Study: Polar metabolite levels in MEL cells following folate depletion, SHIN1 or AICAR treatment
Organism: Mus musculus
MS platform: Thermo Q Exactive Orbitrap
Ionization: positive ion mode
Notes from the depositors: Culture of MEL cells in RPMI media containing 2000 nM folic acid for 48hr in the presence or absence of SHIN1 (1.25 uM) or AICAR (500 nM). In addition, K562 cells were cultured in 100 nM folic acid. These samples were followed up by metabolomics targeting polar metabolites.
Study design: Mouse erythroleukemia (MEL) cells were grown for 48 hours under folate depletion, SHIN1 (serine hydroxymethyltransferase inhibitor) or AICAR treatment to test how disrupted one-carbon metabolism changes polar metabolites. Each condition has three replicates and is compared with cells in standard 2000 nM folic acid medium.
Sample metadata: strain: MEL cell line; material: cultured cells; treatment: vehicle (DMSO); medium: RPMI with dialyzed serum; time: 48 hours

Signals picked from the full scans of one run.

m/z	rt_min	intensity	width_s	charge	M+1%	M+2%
334.077	3.59	7.2e5	19	-	-	-
429.148	3.59	7.2e5	10	1	19	-
525.137	3.59	5.7e5	9	-	-	-
512.160	3.59	5.5e5	7	1	9	-
420.166	3.59	3.8e5	9	-	-	-
358.075	3.59	3.3e5	7	-	-	-
418.098	3.59	2.9e5	11	-	-	-
379.088	3.59	2.4e5	16	-	-	-
300.056	3.59	2.1e5	6	-	-	-
455.195	3.59	5.6e5	10	-	-	-
380.100	3.59	3.0e5	14	-	-	-
113.084	3.61	1.2e6	10	-	-	-
359.076	3.61	4.0e5	11	-	-	-
129.018	3.61	3.9e5	11	-	-	-
272.107	3.61	2.5e5	4	-	-	-
449.158	3.61	2.3e5	4	-	-	-
232.155	3.63	1.1e6	20	-	-	-
298.108	3.63	5.1e5	6	-	-	-
289.066	3.63	4.5e5	17	-	-	-
564.120	3.63	4.1e5	14	-	-	-
746.571	3.63	3.8e5	7	-	-	-
327.100	3.63	3.1e5	4	-	-	-
382.098	3.63	3.1e5	17	-	-	-
297.108	3.63	2.5e5	10	-	-	-
477.152	3.63	2.4e5	9	-	-	-
294.118	3.63	2.3e5	9	-	-	-
461.349	3.63	2.3e5	4	-	-	-
213.124	3.63	2.3e5	11	-	-	-
349.087	3.63	2.2e5	6	-	-	-
361.057	3.63	2.1e5	9	-	-	-
82.053	3.66	7.4e5	7	-	-	-
208.078	3.66	5.1e5	14	-	-	-
217.119	3.66	4.5e5	20	-	-	-
244.079	3.66	3.3e5	6	-	-	-
234.077	3.66	2.7e5	6	-	-	-
347.109	3.66	2.4e5	4	-	-	-
318.082	3.68	1.8e6	37	-	-	-
289.055	3.68	1.4e6	13	-	-	-
305.142	3.68	1.1e6	9	-	-	-
216.020	3.68	5.5e5	17	-	-	-
91.717	3.68	5.4e5	19	-	-	-
81.045	3.68	4.8e5	19	-	-	-
113.364	3.68	3.6e5	7	-	-	-
304.145	3.68	2.2e5	14	-	-	-
96.064	3.70	1.7e6	16	-	-	-
113.086	3.70	1.0e6	10	-	-	-
113.059	3.70	9.9e5	11	-	-	-
233.121	3.70	5.4e5	9	-	-	-
299.135	3.70	4.9e5	12	-	-	-
242.064	3.70	4.3e5	17	-	-	-
459.125	3.70	3.9e5	8	1	10	-
160.108	3.70	3.5e5	17	-	-	-
366.103	3.70	2.5e5	9	-	-	-
126.055	3.73	9.2e5	17	-	-	-
139.068	3.73	5.1e5	9	-	-	-
96.058	3.73	3.2e5	9	-	-	-
288.060	3.73	3.2e5	13	-	-	-
258.097	3.73	2.4e5	10	-	-	-
191.049	3.75	4.1e5	13	-	-	-
256.098	3.75	3.4e5	4	-	-	-
301.056	3.75	3.2e5	10	-	-	-
154.045	3.75	2.4e5	11	-	-	-
256.082	3.75	2.2e5	4	-	-	-
290.058	3.75	2.1e5	4	-	-	-
156.077	3.78	1.6e6	20	-	-	-
113.104	3.78	1.6e6	7	-	-	-
319.114	3.78	1.5e6	16	1	13	-
257.094	3.78	1.3e6	9	-	-	-
157.078	3.78	9.1e5	14	-	-	-
121.040	3.78	7.7e5	26	-	-	-
171.150	3.78	5.3e5	215	-	-	-
385.017	3.78	4.5e5	16	1	6	-
152.071	3.78	4.5e5	14	-	-	-
235.238	3.78	3.3e5	7	-	-	-
745.594	3.78	2.7e5	36	-	-	-
131.034	3.80	1.6e6	6	-	-	-
139.050	3.80	1.1e6	19	-	-	-
369.043	3.80	1.1e6	11	-	-	-
260.124	3.80	9.2e5	16	-	-	-
312.110	3.80	7.4e5	17	-	-	-
280.103	3.80	7.1e5	24	-	-	-
199.035	3.80	4.2e5	23	-	-	-
211.072	3.80	3.9e5	21	-	-	-
184.061	3.80	3.8e5	11	-	-	-
341.096	3.80	3.7e5	8	-	-	-
353.108	3.80	3.6e5	14	-	-	-
815.697	3.80	3.6e5	34	-	-	-
200.056	3.80	3.4e5	26	-	-	-
126.066	3.80	3.4e5	10	-	-	-
322.114	3.80	3.4e5	9	-	-	-
476.104	3.80	2.9e5	15	-	-	-
417.065	3.80	2.9e5	14	-	-	-
258.060	3.80	2.7e5	17	-	-	-
243.061	3.80	2.7e5	19	-	-	-
346.077	3.80	2.3e5	19	-	-	-
189.104	3.80	2.2e5	10	-	-	-
384.094	3.80	2.1e5	11	-	-	-
86.060	3.80	2.1e5	6	-	-	-
337.131	3.80	2.1e5	16	-	-	-
262.092	3.82	1.9e6	14	1	9	-
